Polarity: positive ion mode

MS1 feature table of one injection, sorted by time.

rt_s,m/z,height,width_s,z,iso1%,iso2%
801,100.014,2.0e1,14,-,-,-
801,417.244,3.9e1,8,-,-,-
801,779.476,1.8e1,3,-,-,-
802,261.232,3.9e1,7,-,-,-
802,140.960,1.7e1,6,-,-,-
802,142.994,2.0e1,9,-,-,-
803,545.393,3.4e1,6,-,-,-
803,313.915,1.7e1,5,-,-,-
804,154.975,2.9e1,3,-,-,-
804,615.421,1.8e1,5,-,-,-
804,723.479,1.7e1,6,-,-,-
804,223.993,3.7e1,11,-,-,-
805,165.992,2.2e1,11,-,-,-
805,112.520,3.2e1,44,-,-,-
806,336.326,2.1e1,5,-,-,-
806,869.496,2.0e1,7,-,-,-
806,482.404,1.7e1,3,-,-,-
807,141.001,3.5e1,23,-,-,-
807,531.273,3.0e1,4,-,-,-
807,723.467,1.6e1,4,-,-,-
807,510.296,4.8e1,6,-,-,-
807,141.986,4.1e1,5,-,-,-
808,338.282,3.2e1,5,-,-,-
808,473.163,1.8e1,5,-,-,-
809,524.386,3.6e1,5,-,-,-
809,992.579,2.2e1,7,-,-,-
809,536.193,3.3e1,8,-,-,-
810,537.197,6.7e1,11,-,-,-
810,541.198,5.3e1,11,-,-,-
810,300.982,3.9e1,10,-,-,-
810,565.216,3.1e1,4,-,-,-
810,186.979,2.9e1,4,-,-,-
810,270.603,2.1e1,7,-,-,-
810,563.216,2.0e1,6,-,-,-
810,673.442,1.9e1,4,-,-,-
810,536.202,4.6e1,4,-,-,-
810,243.893,2.2e1,7,-,-,-
810,917.521,2.1e1,8,-,-,-
811,466.276,6.5e1,4,-,-,-
811,888.544,3.3e1,6,-,-,-
811,531.278,3.3e1,7,-,-,-
811,417.245,2.9e1,6,-,-,-
811,291.612,2.8e1,8,2,43,-
811,511.728,1.6e1,6,-,-,-
811,947.530,1.6e1,9,-,-,-
811,991.565,4.3e1,6,-,-,-
811,271.098,4.2e1,11,-,-,-
811,511.235,3.5e1,6,-,-,-
811,893.502,3.4e1,4,-,-,-
811,524.244,2.5e1,8,-,-,-
811,291.118,2.2e1,4,-,-,-
811,1023.466,2.0e1,9,-,-,-
811,101.075,1.7e1,4,-,-,-
812,270.100,7.1e1,10,-,-,-
812,466.269,7.0e1,7,-,-,-
812,578.202,4.8e1,8,-,-,-
812,889.534,1.8e1,10,-,-,-
813,290.614,6.0e1,11,-,-,-
813,530.400,2.8e1,10,-,-,-
813,616.422,2.5e1,6,-,-,-
813,615.410,2.8e1,6,-,-,-
813,335.263,2.4e1,5,-,-,-
813,142.992,1.8e1,3,-,-,-
814,182.966,3.7e1,4,-,-,-
814,633.424,3.2e1,6,-,-,-
814,464.220,3.2e1,8,-,-,-
814,529.396,5.4e1,10,-,-,-
815,579.197,2.4e1,4,-,-,-
815,474.283,1.6e1,3,-,-,-
816,443.350,2.1e1,4,-,-,-
816,154.969,1.8e1,4,-,-,-
817,182.972,4.9e1,4,1,21,-
817,491.281,4.3e1,3,-,-,-
817,142.998,1.9e1,4,-,-,-
817,691.440,1.7e1,9,-,-,-
818,101.071,2.5e1,8,-,-,-
818,141.001,3.8e1,3,-,-,-
818,158.967,2.8e1,16,-,-,-
818,241.891,2.2e1,8,-,-,-
819,534.289,2.6e1,4,-,-,-
819,145.959,2.0e1,12,-,-,-
819,464.715,1.8e1,8,-,-,-
819,141.986,3.5e1,4,-,-,-
820,182.974,5.0e1,4,-,-,-
820,284.918,1.6e1,20,1,19,-
821,223.994,3.2e1,16,-,-,-
821,435.256,1.6e1,11,-,-,-
821,141.963,4.1e1,12,-,-,-
821,113.969,3.3e1,18,-,-,-
822,243.886,2.7e1,7,-,-,-
822,491.184,2.1e1,7,-,-,-
822,418.265,1.5e1,4,-,-,-
822,417.250,3.6e1,7,-,-,-
822,333.146,2.7e1,5,-,-,-
822,137.969,1.7e1,5,-,-,-
823,113.018,3.3e1,30,-,-,-
823,115.967,3.0e1,50,-,-,-
823,154.969,1.6e1,5,-,-,-
826,482.332,2.7e1,4,-,-,-
826,336.334,6.3e1,7,-,-,-
826,319.297,1.6e1,4,-,-,-
827,184.989,5.9e1,9,-,-,-
827,512.418,2.5e1,4,-,-,-
827,417.245,4.5e1,7,-,-,-
827,101.075,1.9e1,11,-,-,-
828,742.492,2.0e1,9,-,-,-
829,140.999,4.8e1,20,-,-,-
830,263.248,2.6e1,7,-,-,-
830,617.431,1.9e1,4,-,-,-
830,311.264,3.1e1,6,-,-,-
831,113.019,3.8e1,10,-,-,-
831,141.986,3.7e1,5,-,-,-
831,335.265,2.1e1,5,-,-,-
831,438.389,1.7e1,4,-,-,-
831,517.404,1.7e1,5,-,-,-
831,143.965,5.4e1,26,-,-,-
831,165.991,2.5e1,24,-,-,-
831,385.298,1.8e1,4,-,-,-
831,101.072,1.6e1,11,-,-,-
832,408.368,2.0e1,3,-,-,-
833,141.002,3.7e1,5,-,-,-
834,142.995,2.4e1,17,-,-,-
834,184.989,6.7e1,5,-,-,-
834,112.520,4.1e1,32,-,-,-
834,158.965,2.6e1,14,-,-,-
834,154.976,2.4e1,6,-,-,-
834,113.965,2.3e1,5,-,-,-
835,137.968,1.5e1,13,-,-,-
836,115.969,3.3e1,20,-,-,-
837,100.013,1.8e1,12,-,-,-
837,165.996,2.9e1,8,-,-,-
838,435.261,1.6e1,4,-,-,-
838,508.345,2.1e1,4,-,-,-
838,491.173,2.0e1,7,-,-,-
839,417.250,4.5e1,15,-,-,-
839,617.435,7.0e1,7,-,-,-
839,417.246,4.1e1,9,-,-,-
839,113.968,3.0e1,13,-,-,-
840,633.424,6.2e1,5,-,-,-
840,616.418,5.5e1,5,-,-,-
840,618.420,3.2e1,3,-,-,-
840,601.425,2.8e1,5,-,-,-
840,382.260,2.0e1,5,-,-,-
840,313.910,1.9e1,8,-,-,-
840,181.127,1.8e1,7,-,-,-
840,617.425,6.8e1,5,-,-,-
840,143.964,6.7e1,17,-,-,-
840,158.969,2.5e1,10,-,-,-
841,141.992,3.2e1,3,-,-,-
842,182.970,6.2e1,11,-,-,-
843,113.018,3.0e1,14,-,-,-
843,145.960,2.8e1,21,-,-,-
843,338.284,1.7e1,6,-,-,-
844,263.243,6.4e1,6,-,-,-
844,141.963,4.7e1,18,-,-,-
844,355.288,3.9e1,3,-,-,-
844,245.233,2.1e1,6,-,-,-
844,142.995,1.9e1,14,-,-,-
845,337.278,6.5e1,15,-,-,-
846,101.074,2.4e1,4,-,-,-
846,142.992,2.0e1,5,-,-,-
846,241.886,3.3e1,7,-,-,-
847,182.971,4.8e1,3,-,-,-
848,352.323,6.9e1,6,1,37,-
848,141.991,2.8e1,7,-,-,-
849,261.226,7.6e1,5,-,-,-
849,243.216,3.4e1,4,-,-,-
849,109.104,2.2e1,4,-,-,-
849,195.142,1.9e1,3,-,-,-
849,610.382,6.1e1,2,-,-,-
849,332.158,5.6e1,5,-,-,-
849,109.100,2.0e1,5,-,-,-
850,435.093,1.7e1,4,-,-,-
850,158.969,1.8e1,5,-,-,-
850,435.260,1.7e1,9,-,-,-
851,101.073,3.0e1,4,-,-,-
851,614.488,2.4e1,7,-,-,-
851,1043.625,2.5e1,3,-,-,-
852,382.701,2.1e1,3,-,-,-
852,771.398,1.7e1,3,-,-,-
852,1093.676,2.8e1,5,2,96,-
852,269.179,2.2e1,3,-,-,-
853,383.197,7.3e1,8,2,52,-
853,767.397,7.3e1,9,-,-,-
853,765.394,7.3e1,5,-,-,-
853,667.395,7.0e1,3,-,-,-
853,1444.923,5.1e1,5,1,40,-
853,386.197,4.6e1,7,-,-,-
853,1438.994,3.0e1,4,1,73,-
853,869.322,2.0e1,4,-,-,-
853,707.407,5.6e1,3,-,-,-
853,269.091,5.5e1,3,-,-,-
853,760.404,3.6e1,4,-,-,-
853,737.935,2.9e1,5,-,-,-
853,1450.892,2.6e1,4,-,-,-
853,726.413,2.5e1,4,-,-,-
853,696.453,1.8e1,6,-,-,-
854,336.265,7.5e1,7,-,-,-
854,513.407,5.7e1,3,-,-,-
854,632.405,2.6e1,3,-,-,-
854,651.416,2.5e1,7,-,-,-
854,799.557,2.0e1,6,-,-,-
854,653.290,1.9e1,4,-,-,-
854,627.351,7.2e1,4,1,49,-
854,487.356,3.9e1,8,-,-,-
854,737.444,2.6e1,2,-,-,-
854,708.398,2.4e1,4,-,-,-
855,627.342,6.9e1,8,1,51,-
855,815.396,4.6e1,5,-,-,-
855,715.487,2.4e1,4,-,-,-
855,489.362,2.2e1,7,-,-,-
855,241.891,1.9e1,7,-,-,-
855,667.404,5.4e1,4,-,-,-
855,505.368,3.7e1,6,-,-,-
855,1246.666,2.0e1,5,-,-,-
855,510.232,2.0e1,2,-,-,-
855,653.794,1.7e1,5,-,-,-
856,1443.921,6.6e1,7,-,-,-
856,798.536,5.1e1,5,-,-,-
856,624.841,5.1e1,5,-,-,-
856,1096.677,2.8e1,4,-,-,-
856,751.435,2.3e1,4,-,-,-
856,570.453,2.1e1,3,-,-,-
856,807.399,6.2e1,7,-,-,-
856,1732.915,3.3e1,4,-,-,-
856,269.183,3.1e1,5,-,-,-
856,627.845,2.2e1,4,-,-,-
856,1008.529,2.2e1,3,-,-,-
856,457.365,1.7e1,4,-,-,-
856,652.292,1.6e1,5,-,-,-
857,353.275,7.2e1,4,1,27,-
857,561.342,5.8e1,4,-,-,-
857,335.158,4.5e1,3,-,-,-
857,1247.668,4.4e1,5,1,100,-
857,768.397,4.3e1,8,-,-,-
857,1252.649,3.9e1,4,-,-,-
857,513.399,3.7e1,7,-,-,-
857,1196.781,2.3e1,6,-,-,-
857,337.163,2.3e1,4,-,-,-
857,627.829,2.1e1,5,-,-,-
857,893.938,1.8e1,2,-,-,-
857,254.093,1.8e1,7,-,-,-
857,947.526,5.5e1,3,-,-,-
857,245.232,5.2e1,5,-,-,-
857,894.454,5.1e1,5,-,-,-
857,562.326,3.4e1,4,-,-,-
857,1215.722,2.9e1,4,-,-,-
857,261.227,2.6e1,3,-,-,-
857,988.546,2.0e1,3,-,-,-
857,291.204,1.8e1,5,-,-,-
857,895.932,1.6e1,5,-,-,-
858,565.405,7.1e1,3,-,-,-
858,893.466,6.3e1,4,-,-,-
858,895.445,5.0e1,3,-,-,-
858,597.403,5.0e1,4,-,-,-
858,635.428,4.6e1,6,-,-,-
858,365.255,2.7e1,6,-,-,-
858,604.451,2.6e1,3,-,-,-
858,181.128,2.2e1,4,-,-,-
858,299.210,2.0e1,6,-,-,-
858,632.426,2.0e1,7,-,-,-
859,749.439,4.3e1,4,-,-,-
859,598.409,4.2e1,6,-,-,-
859,674.445,2.7e1,5,-,-,-
859,579.395,1.8e1,3,-,-,-
859,573.401,7.1e1,6,1,54,-
859,317.218,4.7e1,5,-,-,-
859,167.113,4.3e1,3,-,-,-
859,660.475,3.1e1,5,-,-,-
859,654.415,2.3e1,3,-,-,-
859,636.415,2.1e1,10,-,-,-
860,186.983,3.2e1,5,-,-,-
860,649.412,3.1e1,3,-,-,-
860,469.124,1.8e1,5,-,-,-
860,184.993,4.9e1,4,-,-,-
860,542.193,4.3e1,9,-,-,-
860,917.525,2.6e1,12,-,-,-
860,528.349,2.4e1,6,-,-,-
861,1019.462,7.3e1,14,1,68,-
861,579.201,3.7e1,5,-,-,-
861,271.605,3.5e1,6,-,-,-
861,639.139,3.1e1,4,-,-,-
861,570.355,1.8e1,9,-,-,-
861,504.234,1.6e1,4,-,-,-
861,1503.745,3.9e1,10,1,95,-
861,501.224,2.9e1,4,-,-,-
861,243.893,2.5e1,7,-,-,-
861,780.838,2.4e1,6,-,-,-
861,580.215,2.2e1,3,-,-,-
861,503.723,2.0e1,6,-,-,-
861,779.838,2.0e1,5,-,-,-
861,241.889,1.7e1,5,-,-,-
862,502.728,4.2e1,13,-,-,-
862,1018.463,4.1e1,3,-,-,-
862,510.740,3.2e1,4,-,-,-
862,1083.368,1.9e1,9,-,-,-
862,808.286,1.8e1,2,-,-,-
862,512.231,7.5e1,14,2,38,-
862,503.231,4.8e1,7,2,51,-
862,502.735,4.3e1,6,-,-,-
862,1505.770,3.3e1,5,-,-,-
862,521.238,2.6e1,16,-,-,-
862,494.223,2.3e1,5,-,-,-
862,269.603,2.1e1,4,-,-,-
863,270.603,6.5e1,19,-,-,-
863,511.731,6.2e1,3,1,46,15
863,510.232,5.3e1,12,-,-,-
863,779.334,2.8e1,9,-,-,-
863,1502.738,1.7e1,7,-,-,-
863,268.604,1.7e1,12,-,-,-
863,487.366,1.6e1,3,-,-,-
863,291.615,4.9e1,11,2,31,-
863,501.232,3.3e1,7,-,-,-
863,781.335,2.7e1,6,-,-,-
863,772.535,1.9e1,4,-,-,-
863,786.541,1.9e1,4,-,-,-
863,493.728,1.9e1,5,-,-,-
863,547.178,1.8e1,7,-,-,-
864,289.608,2.4e1,6,-,-,-
864,538.692,2.1e1,8,-,-,-
864,778.827,1.7e1,8,-,-,-
864,968.551,1.8e1,5,-,-,-
865,337.284,2.1e1,7,-,-,-
865,143.964,4.3e1,12,-,-,-
865,539.686,3.3e1,3,-,-,-
865,115.967,2.5e1,16,-,-,-
865,501.731,2.3e1,7,-,-,-
865,443.341,1.7e1,6,-,-,-
866,271.600,3.4e1,8,-,-,-
866,272.096,2.6e1,4,-,-,-
866,417.249,2.2e1,6,-,-,-
866,532.197,1.7e1,6,-,-,-
866,506.262,6.6e1,12,-,-,-
866,599.422,3.9e1,6,-,-,-
866,639.125,3.5e1,11,-,-,-
866,542.198,3.4e1,13,-,-,-
866,241.892,2.0e1,6,-,-,-
866,601.430,2.0e1,3,-,-,-
866,778.568,1.9e1,5,-,-,-
867,685.135,2.5e1,8,-,-,-
867,494.225,2.3e1,4,-,-,-
867,641.127,2.2e1,3,-,-,-
868,531.414,1.9e1,9,-,-,-
868,780.838,2.1e1,3,-,-,-
868,145.957,2.1e1,11,-,-,-
868,538.682,2.0e1,5,-,-,-
869,182.970,5.2e1,9,-,-,-
869,367.192,3.1e1,5,-,-,-
869,540.687,2.4e1,4,-,-,-
869,561.431,2.3e1,3,-,-,-
869,269.603,1.8e1,5,-,-,-
869,511.238,6.7e1,5,-,-,-
869,968.586,2.0e1,4,-,-,-
870,449.260,6.4e1,6,-,-,-
870,143.967,4.0e1,5,-,-,-
870,141.961,3.4e1,7,-,-,-
870,112.520,3.0e1,7,-,-,-
870,300.980,2.1e1,4,-,-,-
870,1121.392,1.8e1,4,-,-,-
870,141.988,3.2e1,9,-,-,-
870,271.603,2.7e1,5,-,-,-
870,687.127,1.6e1,3,-,-,-
870,142.993,1.6e1,4,-,-,-
871,337.277,2.0e1,4,-,-,-
871,641.117,1.9e1,3,-,-,-
871,724.487,1.7e1,8,-,-,-
872,705.469,5.3e1,8,1,49,-
872,539.697,1.6e1,5,-,-,-
872,641.839,1.6e1,4,-,-,-
872,723.471,6.1e1,7,-,-,-
872,786.553,3.1e1,3,-,-,-
872,772.529,2.8e1,11,-,-,-
872,968.550,2.2e1,7,-,-,-
873,271.097,6.5e1,5,2,38,-
873,497.317,3.5e1,3,-,-,-
873,561.415,5.3e1,6,-,-,-
873,511.728,2.1e1,4,-,-,-
874,640.339,2.1e1,6,2,76,-
874,338.346,1.7e1,2,-,-,-
874,540.681,1.6e1,7,-,-,-
874,241.889,2.6e1,4,-,-,-
874,399.199,2.0e1,4,-,-,-
874,115.970,1.9e1,12,-,-,-
875,537.202,5.8e1,2,-,-,-
875,223.995,3.6e1,4,-,-,-
875,600.434,2.1e1,4,-,-,-
876,417.251,2.4e1,4,-,-,-
876,291.615,3.5e1,6,-,-,-
876,300.980,2.0e1,5,-,-,-
877,141.964,3.5e1,8,-,-,-
877,113.967,2.6e1,38,-,-,-
877,511.226,1.9e1,5,-,-,-
877,100.013,1.7e1,20,-,-,-
877,537.194,5.7e1,6,-,-,-
877,314.283,4.3e1,4,-,-,-
878,508.280,1.6e1,4,-,-,-
879,1024.491,1.6e1,4,-,-,-
880,659.297,5.5e1,5,1,36,-
880,682.367,5.1e1,5,-,-,-
880,618.438,3.5e1,4,-,-,-
